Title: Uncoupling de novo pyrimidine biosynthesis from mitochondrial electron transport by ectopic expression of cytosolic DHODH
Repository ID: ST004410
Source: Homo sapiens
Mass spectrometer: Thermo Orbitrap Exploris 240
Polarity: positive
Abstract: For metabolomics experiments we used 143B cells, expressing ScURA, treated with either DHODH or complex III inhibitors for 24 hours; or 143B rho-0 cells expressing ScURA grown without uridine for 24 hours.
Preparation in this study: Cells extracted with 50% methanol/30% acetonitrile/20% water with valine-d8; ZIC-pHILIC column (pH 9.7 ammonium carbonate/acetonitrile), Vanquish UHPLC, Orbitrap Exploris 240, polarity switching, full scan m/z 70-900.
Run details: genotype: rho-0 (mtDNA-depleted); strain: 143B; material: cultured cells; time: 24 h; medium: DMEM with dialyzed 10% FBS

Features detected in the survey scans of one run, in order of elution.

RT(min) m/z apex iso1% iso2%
1.54 167.107 6.6e5 - -
1.54 283.175 6.2e5 - -
1.54 156.138 6.1e5 - -
1.54 306.181 5.8e5 - -
1.54 226.144 5.5e5 - -
1.54 180.102 5.1e5 - -
1.54 122.096 3.8e5 - -
1.54 185.128 3.2e5 - -
1.54 155.107 2.8e5 - -
1.54 89.060 2.3e5 - -
1.54 216.123 2.2e5 - -
1.54 141.091 1.8e5 - -
1.54 209.117 1.7e5 - -
1.54 246.134 1.7e5 - -
1.56 184.133 1.1e6 - -
1.56 229.155 1.1e6 - -
1.56 203.139 1.1e6 - -
1.56 217.155 9.7e5 - -
1.56 354.145 8.4e5 - -
1.56 186.112 8.1e5 - -
1.56 311.185 7.4e5 - -
1.56 237.123 7.4e5 - -
1.56 233.150 7.4e5 - -
1.56 256.176 6.2e5 - -
1.56 244.154 5.9e5 - -
1.56 218.139 5.0e5 - -
1.56 215.139 4.6e5 - -
1.56 230.139 3.8e5 - -
1.56 189.123 3.7e5 - -
1.56 192.159 3.7e5 - -
1.56 199.096 3.5e5 - -
1.56 196.097 3.4e5 - -
1.56 202.144 3.4e5 - -
1.56 260.149 3.2e5 - -
1.56 257.150 3.1e5 - -
1.56 204.123 3.1e5 - -
1.56 201.160 2.8e5 - -
1.56 182.118 2.7e5 - -
1.56 160.133 2.2e5 - -
1.56 199.133 2.2e5 - -
1.56 558.289 1.9e5 - -
1.56 208.133 1.9e5 - -
1.56 152.107 1.8e5 - -
1.56 142.123 1.8e5 - -
1.56 126.091 1.8e5 - -
1.56 222.112 1.6e5 - -
1.56 164.071 1.6e5 - -
1.56 224.128 1.6e5 - -
1.56 234.134 1.6e5 - -
1.56 155.081 1.5e5 - -
1.56 219.113 1.4e5 - -
1.56 316.177 1.4e5 - -
1.56 158.118 1.4e5 - -
1.56 122.068 1.3e5 - -
1.57 129.055 7.8e5 - -
1.57 194.118 6.8e5 - -
1.57 86.060 3.9e5 - -
1.57 284.197 3.1e5 - -
1.57 209.102 2.1e5 - -
1.57 269.100 1.9e5 - -
1.57 329.097 1.7e5 - -
1.59 216.066 2.8e5 - -
1.59 156.981 2.6e5 - -
1.59 518.203 2.2e5 - -
1.59 170.096 1.8e5 - -
1.59 244.118 1.6e5 - -
1.59 156.102 1.4e5 - -
1.59 160.097 1.4e5 - -
1.59 214.099 1.3e5 - -
1.60 213.094 1.2e5 - -
1.60 142.086 1.2e5 - -
1.60 89.107 8.3e4 - -
1.60 166.107 8.3e4 - -
1.62 74.096 1.0e6 - -
1.62 146.165 3.6e5 - -
1.62 168.123 1.9e5 - -
1.62 144.982 1.6e5 - -
1.62 232.040 1.2e5 - -
1.62 289.249 1.1e5 - -
1.62 393.291 9.3e4 - -
1.62 102.128 9.0e4 - -
1.62 271.227 8.1e4 - -
1.62 766.538 8.0e4 - -
1.63 271.075 2.9e5 - -
1.63 212.102 1.1e5 - -
1.63 97.991 8.6e4 - -
1.63 123.040 6.6e4 - -
1.63 297.243 6.0e4 - -
1.63 702.563 5.8e4 - -
1.65 206.139 3.5e5 - -
1.65 293.244 2.7e5 - -
1.65 437.346 2.7e5 - -
1.65 184.097 2.1e5 - -
1.65 526.226 1.1e5 - -
1.65 160.112 8.1e4 - -
1.65 199.169 7.5e4 - -
1.65 131.082 6.7e4 - -
1.65 308.091 5.9e4 - -
1.67 242.100 1.1e6 10 -
1.67 172.097 9.3e5 8 -
1.67 202.107 4.7e5 - -
1.67 158.096 2.4e5 - -
1.67 130.086 1.5e5 - -
1.67 142.948 1.4e5 - -
1.67 354.036 1.2e5 - -
1.67 264.082 1.2e5 - -
1.67 453.188 1.1e5 - -
1.67 138.091 1.0e5 - -
1.67 232.112 7.7e4 - -
1.67 258.074 6.9e4 - -
1.67 423.183 6.4e4 - -
1.67 266.013 6.1e4 - -
1.67 355.063 5.8e4 - -
1.68 151.096 7.8e5 - -
1.68 72.081 1.9e5 - -
1.68 90.091 1.2e5 - -
1.68 102.091 1.2e5 - -
1.68 70.065 1.1e5 - -
1.68 100.112 1.1e5 - -
1.68 274.176 1.1e5 - -
1.68 128.071 9.2e4 - -
1.68 254.160 9.2e4 - -
1.68 708.512 6.7e4 - -
1.70 156.081 4.0e5 - -
1.70 232.154 3.1e5 - -
1.70 235.080 1.9e5 - -
1.70 404.189 1.1e5 - -
1.70 221.118 9.7e4 - -
1.70 146.980 8.8e4 - -
1.70 178.107 8.5e4 - -
1.70 143.154 7.0e4 - -
1.70 119.070 6.2e4 - -
1.70 182.081 5.5e4 - -
1.71 298.097 6.5e5 - -
1.71 164.930 1.2e5 - -
1.71 198.953 8.9e4 - -
1.71 193.095 7.0e4 - -
1.73 167.154 1.6e5 - -
1.73 213.095 1.2e5 - -
1.73 139.050 1.1e5 - -
1.73 114.089 1.0e5 - -
1.73 160.076 9.2e4 - -
1.73 146.081 6.6e4 - -
1.74 250.051 4.9e5 12 -
1.74 236.073 1.1e5 - -
1.74 257.153 7.0e4 - -
1.76 113.107 2.4e5 - -
1.76 212.102 8.9e4 - -
1.76 404.224 7.5e4 - -
1.77 203.103 8.7e4 - -
1.81 158.165 8.5e4 - -
1.82 445.165 2.1e5 15 -
1.82 111.092 1.5e5 - -
1.82 157.988 5.4e4 - -
1.84 110.060 1.1e5 - -
1.85 212.033 1.4e5 - -
1.88 339.264 6.7e4 - -
1.90 256.059 8.5e4 - -
1.91 139.123 1.0e5 - -
1.91 166.975 8.9e4 - -
1.93 210.197 1.1e5 - -
1.96 167.093 2.4e5 - -
1.98 140.082 7.6e4 - -
1.99 128.954 3.0e5 - -
1.99 242.100 1.7e5 - -
1.99 305.125 1.6e5 - -
1.99 296.052 1.3e5 - -
1.99 62.982 9.5e4 - -
2.01 144.927 6.0e4 - -
2.02 168.946 6.3e4 - -
2.04 234.918 9.8e4 - -
2.13 136.112 6.3e4 - -
2.34 104.107 1.6e5 - -
2.34 663.454 7.7e4 - -
2.35 119.082 9.3e4 - -
2.38 85.076 1.1e6 - -
2.38 74.060 4.8e5 - -
2.38 101.071 2.5e5 - -
2.38 103.087 1.9e5 - -
2.38 99.055 1.1e5 - -
2.38 112.087 9.2e4 - -
2.38 122.071 9.0e4 - -
2.38 87.092 5.5e4 - -
2.46 98.071 4.8e5 - -
2.46 124.087 3.3e5 - -
2.46 86.097 1.5e5 - -
2.46 251.185 1.2e5 - -
2.46 110.071 1.0e5 - -
2.46 432.281 8.4e4 - -
2.46 101.035 6.6e4 - -
2.46 212.212 5.5e4 - -
2.48 302.305 3.0e5 - -
2.48 225.196 1.9e5 14 -
2.48 170.096 1.3e5 - -
2.48 182.165 9.2e4 - -
2.48 174.128 6.4e4 - -
2.48 309.227 6.0e4 - -
2.48 242.284 5.5e4 - -
2.49 302.160 1.1e6 13 -
2.49 214.253 6.8e5 14 -
2.49 591.242 6.3e5 29 -
2.49 318.300 4.4e5 20 -
2.49 129.055 3.7e5 - -
2.49 272.258 3.0e5 - -
2.49 121.065 2.8e5 - -
2.49 147.065 2.7e5 - -
2.49 313.176 2.1e5 - -
2.49 267.123 2.0e5 - -
2.49 262.144 2.0e5 - -
2.49 400.244 1.7e5 - -
2.49 227.175 1.5e5 - -
2.49 272.295 1.3e5 - -
2.49 482.360 1.2e5 - -
2.49 240.171 1.1e5 - -
2.49 241.204 1.1e5 - -
2.49 343.296 1.0e5 - -
2.49 388.254 1.0e5 - -
2.49 193.143 9.9e4 - -
2.49 220.133 9.3e4 - -
2.49 288.253 9.1e4 - -
2.49 290.269 8.1e4 - -
2.49 336.181 6.5e4 - -
2.49 299.306 6.5e4 - -
2.49 520.333 6.3e4 - -
2.49 411.358 5.6e4 - -
2.51 122.096 1.1e6 - -
2.51 206.139 9.1e5 - -
2.51 355.064 8.5e5 - -
2.51 237.123 8.0e5 - -
2.51 198.149 6.2e5 - -
2.51 295.165 5.9e5 - -
2.51 96.044 5.3e5 - -
2.51 388.197 4.5e5 23 -
2.51 116.107 4.3e5 - -
2.51 269.095 4.3e5 - -
2.51 202.180 3.9e5 - -
2.51 217.155 3.8e5 - -
2.51 187.144 3.1e5 - -
2.51 311.185 2.9e5 - -
2.51 334.295 2.7e5 15 -
2.51 216.159 2.6e5 - -
2.51 244.264 2.3e5 - -
2.51 91.054 2.3e5 - -
2.51 186.222 2.3e5 - -
2.51 316.285 1.9e5 - -
2.51 230.175 1.8e5 - -
2.51 127.087 1.8e5 - -
2.51 156.138 1.6e5 - -
2.51 388.394 1.6e5 - -
2.51 399.213 1.6e5 - -
2.51 183.102 1.5e5 - -
2.51 209.154 1.4e5 - -
2.51 298.347 1.2e5 - -
2.51 193.134 1.2e5 - -
2.51 314.269 1.2e5 - -
2.51 126.091 1.1e5 - -
2.51 383.218 1.0e5 - -
2.51 131.118 9.9e4 - -
2.51 256.166 9.8e4 - -
2.51 340.357 9.6e4 - -
2.51 168.102 8.5e4 - -
2.51 113.071 7.8e4 - -
2.51 346.310 7.6e4 - -
2.51 371.316 7.6e4 - -
2.51 267.145 7.4e4 - -
2.51 91.055 7.1e4 - -
2.51 186.149 6.2e4 - -
2.51 195.113 6.1e4 - -
2.51 181.134 6.0e4 - -
2.51 200.201 5.8e4 - -
2.51 83.083 5.8e4 - -
2.51 238.180 5.5e4 - -
2.53 260.161 1.0e6 12 -
2.53 188.092 7.5e5 - -
2.53 147.076 5.6e5 - -
2.53 184.133 4.9e5 - -
2.53 121.040 4.6e5 - -
2.53 280.129 4.4e5 - -
2.53 294.145 4.4e5 - -
2.53 274.274 4.2e5 14 -
2.53 269.161 4.2e5 - -
2.53 209.102 4.1e5 - -
2.53 263.096 4.0e5 - -
2.53 198.112 3.8e5 - -
2.53 274.140 3.7e5 - -
2.53 223.118 3.7e5 - -
2.53 223.108 3.5e5 - -
2.53 261.121 3.5e5 - -
2.53 161.092 3.2e5 - -
2.53 197.103 3.0e5 - -
2.53 172.097 2.9e5 - -
2.53 132.102 2.8e5 - -
2.53 284.197 2.6e5 - -
2.53 202.144 2.4e5 - -
2.53 733.404 2.4e5 - -
2.53 228.123 2.4e5 - -
2.53 166.086 2.3e5 - -
2.53 244.154 2.2e5 - -
2.53 314.181 2.1e5 - -
2.53 200.128 2.1e5 - -
2.53 369.213 2.0e5 - -
2.53 148.097 1.8e5 - -
2.53 257.150 1.8e5 - -
2.53 212.128 1.7e5 - -
2.53 225.124 1.7e5 - -
2.53 152.107 1.7e5 - -
2.53 216.123 1.5e5 - -
2.53 383.229 1.5e5 - -
2.53 217.107 1.5e5 - -
2.53 116.071 1.5e5 - -
2.53 342.202 1.4e5 - -
2.53 89.071 1.4e5 - -
2.53 144.066 1.4e5 - -
2.53 182.118 1.4e5 - -
2.53 234.134 1.4e5 - -
2.53 402.213 1.3e5 - -
2.53 232.118 1.3e5 - -
2.53 180.102 1.3e5 - -
2.53 246.170 1.3e5 - -
2.53 194.081 1.3e5 - -
2.53 83.060 1.2e5 - -
2.53 217.118 1.2e5 - -
2.53 171.101 1.2e5 - -
2.53 392.218 1.1e5 - -
2.53 186.112 1.1e5 - -
2.53 153.091 1.1e5 - -
2.53 120.066 1.0e5 - -
2.53 315.301 1.0e5 - -
2.53 158.081 1.0e5 - -
2.53 128.071 1.0e5 - -
2.53 169.086 1.0e5 - -
2.53 245.150 9.8e4 - -
2.53 102.055 9.5e4 - -
2.53 154.086 9.2e4 - -
2.53 134.081 9.0e4 - -
2.53 97.040 8.4e4 - -
2.53 224.128 7.7e4 - -
2.53 76.075 7.5e4 - -
2.53 142.123 7.4e4 - -
2.53 111.055 6.8e4 - -
2.53 197.128 6.7e4 - -
2.53 222.113 6.6e4 - -
2.53 185.117 6.4e4 - -
2.53 318.316 6.0e4 - -
2.53 158.118 5.8e4 - -
2.53 430.389 5.7e4 - -
2.54 190.107 7.4e5 - -
2.54 150.055 2.6e5 - -
2.54 880.084 1.9e5 - -
2.54 282.142 1.4e5 - -
2.56 203.103 1.5e5 - -
2.56 225.085 6.9e4 - -
2.57 194.085 8.2e5 - -
2.57 156.981 1.6e5 - -
2.59 174.112 3.4e5 - -
2.59 156.102 3.2e5 9 -
2.59 128.954 1.8e5 - -
2.59 164.930 5.7e4 - -
2.60 142.086 1.9e5 - -
2.60 160.097 1.7e5 - -
2.60 166.975 6.8e4 - -
2.62 212.033 8.9e4 - -
2.62 413.266 5.9e4 35 -
2.63 296.051 7.3e4 - -
2.65 304.291 1.3e5 - -
2.67 306.307 4.8e5 - -
2.68 305.298 1.0e5 - -
2.68 157.988 6.3e4 - -
2.70 190.107 5.0e5 - -
2.70 345.145 6.5e4 - -
2.71 304.309 1.3e5 - -
2.74 304.291 1.6e5 - -
2.76 318.279 7.2e4 - -
2.77 90.055 1.6e5 - -
2.77 220.108 1.3e5 - -
2.77 220.163 6.5e4 - -
2.79 243.103 8.9e5 11 -
2.79 264.082 6.4e5 10 -
2.79 436.342 1.0e5 - -
2.79 270.315 8.2e4 - -
2.79 246.114 8.0e4 - -
2.79 242.092 5.8e4 - -
2.81 258.074 4.0e5 11 -
2.81 505.175 2.0e5 - -
2.81 90.055 1.7e5 - -
2.81 304.288 1.2e5 - -
2.81 98.024 8.6e4 - -
2.81 226.926 6.9e4 - -
2.81 175.108 6.1e4 - -
2.81 76.075 5.7e4 - -
2.82 461.211 7.3e5 19 -
2.82 184.097 5.7e5 10 -
2.82 453.188 4.3e5 15 -
2.82 195.123 4.0e5 - -
2.82 483.193 3.2e5 - -
2.82 221.115 2.7e5 - -
2.82 475.170 2.0e5 - -
2.82 86.096 1.2e5 - -
2.82 349.060 5.7e4 - -
2.84 150.112 1.3e5 - -
